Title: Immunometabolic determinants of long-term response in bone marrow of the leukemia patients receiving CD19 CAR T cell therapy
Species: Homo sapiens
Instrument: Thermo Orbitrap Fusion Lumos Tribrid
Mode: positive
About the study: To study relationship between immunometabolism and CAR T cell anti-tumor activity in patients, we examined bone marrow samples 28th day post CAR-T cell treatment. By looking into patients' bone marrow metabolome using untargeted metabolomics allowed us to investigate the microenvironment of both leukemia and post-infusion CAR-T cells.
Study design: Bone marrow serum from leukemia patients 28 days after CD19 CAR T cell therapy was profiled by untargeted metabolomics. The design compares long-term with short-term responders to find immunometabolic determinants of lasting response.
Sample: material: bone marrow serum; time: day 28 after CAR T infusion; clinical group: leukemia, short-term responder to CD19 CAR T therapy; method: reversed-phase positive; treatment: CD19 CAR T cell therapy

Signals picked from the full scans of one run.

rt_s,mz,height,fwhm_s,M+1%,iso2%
696,603.2213,2.3e6,3,40,-
696,683.2154,2.0e6,6,-,-
696,704.1602,1.1e6,5,-,-
696,735.9175,1.0e6,7,-,-
696,832.3794,9.5e5,5,-,-
696,645.2556,8.9e5,6,-,-
696,638.1581,8.5e5,3,-,-
696,774.3417,1.9e6,10,-,-
696,586.5042,1.2e6,2,-,-
696,812.1654,1.1e6,10,-,-
696,411.1992,1.1e6,3,-,-
696,785.5439,9.7e5,3,-,-
696,640.5509,9.1e5,4,-,-
696,805.8181,8.1e5,10,-,-
697,559.4720,1.8e6,15,-,-
697,281.2475,1.5e6,4,-,-
697,478.1971,1.1e6,4,-,-
697,591.4597,3.9e6,9,36,-
697,249.6471,3.9e6,7,-,-
697,615.4595,3.7e6,8,41,-
697,587.4283,1.9e6,3,-,-
697,190.9988,1.9e6,6,-,-
697,250.1455,1.9e6,6,-,-
697,543.4020,1.5e6,5,-,-
697,547.4351,1.2e6,6,-,-
697,788.5489,1.1e6,9,-,-
697,557.4563,9.8e5,8,-,-
697,299.2585,8.6e5,3,-,-
698,249.1479,4.3e6,6,-,-
698,759.5727,8.5e5,14,-,-
698,391.3572,1.2e6,11,-,-
698,745.5843,1.1e6,2,-,-
699,566.4297,5.4e6,3,-,-
699,739.6056,4.0e6,3,48,-
699,746.0838,2.7e6,3,73,-
699,523.4353,2.2e6,5,27,-
699,774.5411,1.5e6,6,-,-
699,267.2682,1.4e6,4,-,-
699,505.4250,1.2e6,10,-,-
699,519.4031,9.4e5,9,-,-
